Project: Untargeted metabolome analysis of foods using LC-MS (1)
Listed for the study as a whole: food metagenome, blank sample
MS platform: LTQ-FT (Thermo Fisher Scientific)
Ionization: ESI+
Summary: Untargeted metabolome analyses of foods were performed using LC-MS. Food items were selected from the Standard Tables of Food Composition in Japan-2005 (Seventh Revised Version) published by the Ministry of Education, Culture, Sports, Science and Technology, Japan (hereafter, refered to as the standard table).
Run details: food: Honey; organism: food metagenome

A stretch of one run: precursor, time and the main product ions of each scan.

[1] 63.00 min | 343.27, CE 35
167.038|3,229.250|4,253.733|3,288.323|6,289.169|5,297.120|6,306.927|16,308.056|4,313.832|4,325.351|100

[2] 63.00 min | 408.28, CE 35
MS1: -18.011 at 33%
177.105|17,214.121|100,227.215|8,232.056|29,240.242|12,243.239|10,320.371|9,372.448|33,391.292|30,399.236|28

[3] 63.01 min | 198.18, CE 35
68.971|24,82.994|81,92.980|21,96.902|49,106.963|66,110.955|24,113.963|26,121.073|23,149.980|20,180.123|100

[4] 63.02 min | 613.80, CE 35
271.333|34,523.515|71,541.392|45,553.561|45,567.856|66,577.029|50,585.142|38,590.669|63,595.469|52,596.304|100

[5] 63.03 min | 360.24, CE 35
137.022|11,199.198|12,269.932|34,271.282|11,289.045|18,311.125|24,325.063|100,332.368|13,342.129|68,343.098|17

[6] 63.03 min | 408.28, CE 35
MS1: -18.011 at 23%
214.124|54,216.046|9,232.267|46,318.103|13,338.287|10,355.238|13,372.732|18,380.374|10,390.261|100,391.243|53

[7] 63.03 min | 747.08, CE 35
462.327|76,498.410|50,539.214|15,623.502|65,627.201|100,653.409|56,706.410|15,717.191|92

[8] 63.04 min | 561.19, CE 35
285.167|50,334.322|14,340.338|17,343.235|13,374.878|32,403.042|37,457.330|47,470.048|15,473.079|38,543.385|100

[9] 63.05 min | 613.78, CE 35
433.203|49,442.449|37,443.521|45,523.946|71,541.472|37,550.485|36,553.013|37,577.658|100,595.796|77,596.422|70

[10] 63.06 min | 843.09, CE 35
397.003|12,548.382|21,564.431|11,573.114|8,580.732|15,752.582|24,798.652|27,800.335|100,824.514|25

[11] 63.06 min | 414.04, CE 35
282.334|5,294.021|24,296.239|7,324.059|100,352.323|4,354.165|5,355.236|4,378.273|11,395.391|54,396.284|28

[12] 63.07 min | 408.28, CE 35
181.957|11,214.117|100,286.936|13,310.232|16,319.272|9,355.123|8,359.240|16,390.299|67,391.244|25,400.300|37

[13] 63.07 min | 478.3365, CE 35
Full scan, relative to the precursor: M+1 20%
207.244|4,340.287|8,442.489|4,443.332|16,459.224|4,460.410|13,461.433|100

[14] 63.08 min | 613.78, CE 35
241.983|21,315.387|40,434.175|24,484.203|32,500.105|27,516.933|38,538.236|57,567.423|32,595.534|61,604.277|100

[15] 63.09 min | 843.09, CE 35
476.905|44,559.353|55,605.817|52,607.059|48,723.653|82,731.613|47,797.954|77,804.437|50,824.249|100,825.217|43

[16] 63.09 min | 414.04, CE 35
240.227|9,311.165|13,324.083|98,325.179|18,330.010|14,339.792|10,368.048|10,377.356|10,395.339|100,396.287|46

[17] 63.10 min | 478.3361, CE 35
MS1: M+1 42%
340.280|8,352.764|4,389.114|4,419.106|7,443.383|20,460.307|34,461.451|100

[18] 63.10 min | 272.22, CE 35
142.918|8,153.133|20,200.223|14,230.939|10,236.107|30,236.977|41,241.093|8,254.304|100,255.030|37,262.918|29

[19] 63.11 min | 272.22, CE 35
143.147|77,147.047|27,168.196|24,185.196|26,191.225|79,195.086|21,229.119|19,237.245|100,241.078|17,255.267|81

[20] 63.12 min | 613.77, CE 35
340.381|93,361.191|100,467.478|73,551.328|66,569.279|35,595.554|69

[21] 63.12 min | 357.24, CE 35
236.861|3,265.083|3,304.200|4,321.184|6,339.276|100

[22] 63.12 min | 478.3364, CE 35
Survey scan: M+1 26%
389.168|5,435.472|4,443.420|27,450.068|6,460.482|31,461.429|100,462.247|4

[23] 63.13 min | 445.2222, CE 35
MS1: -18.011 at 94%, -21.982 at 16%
269.133|15,294.975|20,309.030|23,325.243|26,329.374|19,354.944|25,357.251|26,398.911|100,427.214|83,428.410|22

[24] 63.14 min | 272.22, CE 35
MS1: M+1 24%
143.101|26,215.077|14,216.118|18,226.120|31,237.237|58,245.933|12,253.280|12,254.232|100,255.081|30,263.205|48

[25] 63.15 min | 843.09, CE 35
477.357|17,546.291|100,643.378|14,749.260|61,765.458|15,791.519|46,798.074|51,799.621|21,824.599|50,825.702|32

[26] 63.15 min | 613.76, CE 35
342.295|26,425.291|40,443.203|82,484.473|60,523.049|24,542.248|50,554.618|23,560.319|21,581.524|54,595.277|100

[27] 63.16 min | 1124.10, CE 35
387.824|38,774.391|37,853.053|22,978.638|53,991.116|38,996.328|27,1081.211|100

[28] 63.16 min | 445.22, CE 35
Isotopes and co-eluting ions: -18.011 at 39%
193.165|28,215.047|22,269.036|23,297.258|31,308.869|50,355.315|19,355.994|22,398.987|100,409.293|58,427.258|78

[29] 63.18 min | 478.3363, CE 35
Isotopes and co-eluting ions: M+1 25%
340.349|4,442.315|14,460.384|100

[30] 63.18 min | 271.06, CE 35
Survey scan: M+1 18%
147.018|8,152.904|10,193.200|7,204.819|9,211.125|11,225.194|12,229.248|14,241.271|8,243.186|9,253.199|100

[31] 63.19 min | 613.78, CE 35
425.024|12,432.985|26,461.976|34,507.583|28,511.724|30,515.260|11,524.339|23,553.404|32,595.375|100,596.326|61

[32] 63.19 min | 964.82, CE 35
566.331|44,690.108|70,760.481|22,775.207|100,802.824|62,874.807|26,879.767|55,928.294|34,955.168|76

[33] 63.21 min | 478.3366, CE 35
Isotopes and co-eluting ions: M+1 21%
340.305|5,442.396|18,460.322|100

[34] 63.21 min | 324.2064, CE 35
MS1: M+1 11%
268.205|100

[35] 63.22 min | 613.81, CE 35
192.936|10,370.358|13,416.951|11,450.848|27,523.599|50,535.124|13,570.571|22,590.456|100,595.541|15,596.447|15

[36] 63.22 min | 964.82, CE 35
597.313|87,621.721|35,647.860|42,667.842|88,802.581|100,873.976|57,882.923|20,937.511|68

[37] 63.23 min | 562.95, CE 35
348.386|34,437.330|33,454.182|100,477.259|21,479.233|24,491.555|25,498.952|21,544.312|29,545.340|69,554.159|37

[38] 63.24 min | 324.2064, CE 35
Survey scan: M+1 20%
212.084|3,268.210|100

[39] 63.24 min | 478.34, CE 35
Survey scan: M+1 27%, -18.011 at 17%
340.333|6,442.302|20,460.368|100

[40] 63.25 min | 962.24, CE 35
348.699|46,537.479|55,738.073|23,782.218|86,796.180|39,833.848|39,933.348|100

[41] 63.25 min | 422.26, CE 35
311.124|40,327.291|55,333.069|42,364.200|52,369.297|43,373.398|47,387.088|41,391.429|43,393.463|46,405.222|100

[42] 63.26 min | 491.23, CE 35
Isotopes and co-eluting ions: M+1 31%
271.168|16,341.169|54,369.191|25,385.249|46,399.201|12,411.248|55,429.506|21,437.264|34,455.156|29,473.193|100

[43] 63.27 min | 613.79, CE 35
349.691|48,390.444|55,392.010|85,482.549|56,528.229|44,548.197|45,568.631|38,595.138|45,596.540|100,604.698|66

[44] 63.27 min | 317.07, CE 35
271.295|10,302.115|100,303.233|5

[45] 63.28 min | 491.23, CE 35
281.323|23,341.296|38,369.246|22,385.222|57,395.320|14,411.311|54,413.168|28,429.257|31,455.167|54,473.165|100

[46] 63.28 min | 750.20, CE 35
243.089|24,377.343|46,572.304|81,670.153|24,706.291|15,714.733|18,720.199|10,732.561|100

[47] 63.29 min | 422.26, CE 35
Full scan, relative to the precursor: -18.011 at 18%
224.999|25,251.870|18,332.099|19,362.929|17,369.309|37,386.410|31,391.355|25,404.301|100,405.247|46,413.054|30

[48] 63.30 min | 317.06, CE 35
271.241|9,299.234|4,302.100|100,303.143|6

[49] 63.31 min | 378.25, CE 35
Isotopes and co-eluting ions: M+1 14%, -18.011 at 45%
136.957|20,155.194|35,209.160|30,287.962|26,342.755|96,360.201|96,361.289|100,363.223|34,364.329|19,369.008|23

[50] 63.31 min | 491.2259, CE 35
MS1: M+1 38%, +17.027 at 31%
341.404|55,367.304|19,369.257|19,394.896|18,411.469|44,429.258|100,437.333|61,455.295|56,471.171|17,473.120|79

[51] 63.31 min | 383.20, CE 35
253.153|27,259.075|15,277.295|12,295.205|31,297.074|11,323.365|10,337.264|23,341.959|13,347.355|14,365.287|100

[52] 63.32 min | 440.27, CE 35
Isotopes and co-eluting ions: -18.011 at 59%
255.172|37,261.083|38,329.940|38,369.029|50,386.474|79,391.783|65,397.295|100,405.392|57,421.830|65,422.461|59

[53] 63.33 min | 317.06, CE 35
271.133|9,299.112|5,302.078|100,303.113|4

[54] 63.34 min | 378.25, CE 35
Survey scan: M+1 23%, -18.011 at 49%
163.000|20,169.163|21,207.041|23,287.150|18,289.053|34,322.194|22,342.909|77,360.078|100,361.171|95,363.266|17

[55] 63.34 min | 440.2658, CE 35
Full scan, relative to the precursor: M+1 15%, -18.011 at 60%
175.089|15,222.195|11,241.059|10,295.221|17,350.117|19,387.006|26,394.324|15,404.316|28,422.155|100,423.337|17

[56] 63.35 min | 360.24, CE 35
193.192|11,270.161|10,289.240|31,293.331|18,311.014|17,318.934|14,325.013|100,341.324|19,342.245|88,343.193|37

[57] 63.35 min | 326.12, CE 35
191.206|6,214.063|6,268.190|23,269.147|100,270.188|32,281.964|5,289.981|56,290.984|5,294.076|7,308.271|54

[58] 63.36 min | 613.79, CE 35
433.221|56,442.508|38,443.156|34,450.469|26,525.638|23,553.151|31,577.386|29,583.160|18,595.256|100,596.211|23

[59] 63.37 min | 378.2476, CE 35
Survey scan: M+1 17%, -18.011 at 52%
113.009|29,195.205|33,198.203|18,207.230|18,324.305|54,332.328|26,333.174|18,342.909|100,360.392|55,361.396|23

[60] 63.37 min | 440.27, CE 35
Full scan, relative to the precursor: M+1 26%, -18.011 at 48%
186.986|13,272.097|14,353.264|12,379.231|16,382.263|27,394.843|49,404.910|22,422.239|100,423.445|24,431.792|12

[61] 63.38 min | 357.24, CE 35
197.222|4,208.852|4,213.199|5,221.262|6,255.232|4,307.169|3,321.132|8,339.223|100,340.060|4

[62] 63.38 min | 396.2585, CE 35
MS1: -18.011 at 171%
190.996|11,203.108|7,306.269|13,322.062|16,342.693|8,352.161|6,366.179|8,378.147|100,379.282|29,386.797|8

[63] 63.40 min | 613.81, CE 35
301.112|34,397.018|37,467.085|100,487.265|44,557.216|36,568.377|65,596.445|59

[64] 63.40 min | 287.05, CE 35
121.000|21,152.992|44,164.912|32,213.174|88,231.034|22,241.064|100,245.142|24,258.168|22,259.143|21,269.206|52

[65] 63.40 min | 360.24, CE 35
237.286|13,288.950|37,311.223|12,313.931|10,324.807|100,329.234|10,332.366|11,341.287|11,342.148|81,343.134|37

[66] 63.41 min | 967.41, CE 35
666.709|71,780.307|100,787.403|28,799.479|56

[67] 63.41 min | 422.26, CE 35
315.247|32,351.436|21,355.666|39,369.269|54,376.461|31,378.116|25,386.124|31,386.968|36,404.150|100,405.133|26

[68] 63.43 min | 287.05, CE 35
110.990|13,153.068|31,165.035|80,203.237|14,213.034|100,231.178|26,241.149|100,259.098|23,269.154|75,270.068|17

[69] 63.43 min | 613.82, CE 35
227.174|52,272.814|65,307.320|46,369.317|46,464.207|52,567.159|69,576.980|100,584.874|67,595.205|82,596.243|97

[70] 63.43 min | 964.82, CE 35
584.758|20,648.068|23,679.159|77,680.057|89,814.116|20,847.693|21,852.687|22,902.880|21,946.072|82,951.892|100

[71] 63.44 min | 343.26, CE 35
307.010|5,325.221|100

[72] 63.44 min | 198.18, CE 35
83.050|86,92.994|37,97.054|17,99.938|21,106.917|61,121.150|37,125.080|30,128.164|26,167.987|22,180.044|100

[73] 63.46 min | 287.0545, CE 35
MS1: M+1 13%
120.996|25,152.945|27,164.928|100,213.053|83,225.068|19,231.155|19,241.120|95,257.964|39,259.149|32,269.106|52

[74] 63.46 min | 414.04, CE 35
191.978|3,241.133|4,294.129|8,297.146|4,301.348|8,324.116|100,325.140|3,359.080|5,395.234|18,396.139|15

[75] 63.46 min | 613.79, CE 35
248.531|11,259.434|26,271.535|53,327.007|20,516.567|100

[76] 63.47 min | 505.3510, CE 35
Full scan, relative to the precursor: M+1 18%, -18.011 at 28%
343.371|22,414.986|37,451.411|30,458.932|28,469.354|100,470.379|26,478.108|22,481.552|29,486.990|75,487.934|40

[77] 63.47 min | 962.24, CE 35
781.550|22,824.613|58,923.665|44,935.511|100,948.471|54

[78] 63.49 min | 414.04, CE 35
294.095|12,301.142|10,324.010|100,325.353|5,354.296|4,395.255|29,396.195|24

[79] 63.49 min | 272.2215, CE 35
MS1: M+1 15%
143.029|44,167.067|13,169.068|8,191.055|10,219.126|37,235.912|20,236.934|100,254.090|25,254.908|35,263.138|13

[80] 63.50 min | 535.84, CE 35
279.336|14,319.332|12,328.213|12,366.394|11,464.506|24,477.263|12,490.387|26,512.293|26,517.409|100,518.227|71

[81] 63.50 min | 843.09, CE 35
433.305|58,527.517|18,553.537|28,681.383|35,688.186|100,745.569|25,751.337|35,753.612|23,816.038|32,825.204|41

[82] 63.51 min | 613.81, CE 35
195.245|16,457.220|20,458.343|14,513.267|18,525.590|19,558.998|26,571.068|20,577.715|33,591.846|73,595.164|100

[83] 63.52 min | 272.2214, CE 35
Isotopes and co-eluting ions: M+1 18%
142.934|21,167.181|6,209.193|6,219.038|31,226.132|7,227.105|5,236.098|24,236.957|100,241.077|8,263.213|7

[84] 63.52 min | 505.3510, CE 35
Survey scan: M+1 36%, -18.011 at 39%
207.140|23,249.210|8,461.337|15,469.207|48,487.070|100

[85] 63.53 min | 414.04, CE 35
199.036|10,223.109|11,265.159|11,293.936|22,301.150|42,324.093|100,325.339|24,353.176|17,395.271|89,396.171|39

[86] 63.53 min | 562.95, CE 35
437.153|100,518.204|55,519.908|58,545.119|51

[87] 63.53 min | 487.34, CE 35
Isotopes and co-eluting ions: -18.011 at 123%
325.114|14,407.441|15,418.111|15,429.190|18,441.136|19,442.525|21,451.241|22,451.983|14,469.164|100,478.820|33

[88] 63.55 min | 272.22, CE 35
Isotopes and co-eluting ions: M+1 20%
143.032|68,167.072|19,184.954|18,191.131|13,219.073|100,237.181|81,244.211|10,245.287|7,254.180|62,254.934|60

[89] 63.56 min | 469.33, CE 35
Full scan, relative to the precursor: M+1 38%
337.075|11,355.184|15,379.338|12,423.401|12,424.251|14,433.452|25,441.685|10,451.226|100,452.149|12,460.308|11

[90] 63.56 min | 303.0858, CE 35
152.893|16,176.992|100,179.127|35,203.077|10,219.024|5,257.063|5,284.990|38

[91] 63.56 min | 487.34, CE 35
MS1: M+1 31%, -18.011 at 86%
187.185|14,290.173|13,355.118|27,357.138|50,378.937|12,429.177|18,433.450|16,441.276|24,451.326|41,469.447|100

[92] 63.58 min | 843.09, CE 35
672.792|25,736.237|100,745.319|51,788.387|29,798.609|27,807.494|75,815.130|79,824.744|29,830.873|22,837.946|28

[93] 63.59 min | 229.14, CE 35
116.922|4,120.133|5,161.074|3,182.882|4,185.012|5,193.079|7,211.056|100

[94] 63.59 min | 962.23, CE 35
586.106|29,696.381|16,788.711|13,829.144|17,912.820|29,932.054|100,933.242|12,944.067|32,945.501|42,948.513|44

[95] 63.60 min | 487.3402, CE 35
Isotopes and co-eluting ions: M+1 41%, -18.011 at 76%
410.976|9,423.458|15,427.146|8,429.323|13,441.354|13,451.237|37,457.129|14,468.717|20,469.360|100,470.226|12

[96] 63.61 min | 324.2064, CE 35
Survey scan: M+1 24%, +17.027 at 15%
268.160|100

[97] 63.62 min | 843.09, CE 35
561.266|100,612.300|97,710.372|11,747.941|27,799.465|54,824.329|30,825.215|71

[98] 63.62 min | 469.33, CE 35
168.152|5,397.299|5,407.400|11,408.184|6,419.478|8,423.358|4,434.223|8,439.152|6,451.370|100,453.429|8

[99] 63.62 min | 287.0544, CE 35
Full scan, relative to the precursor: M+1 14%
148.089|43,152.980|37,190.092|39,213.959|53,215.032|40,232.125|74,239.067|42,242.104|78,259.089|63,270.285|100

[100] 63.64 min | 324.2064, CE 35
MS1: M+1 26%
268.108|100
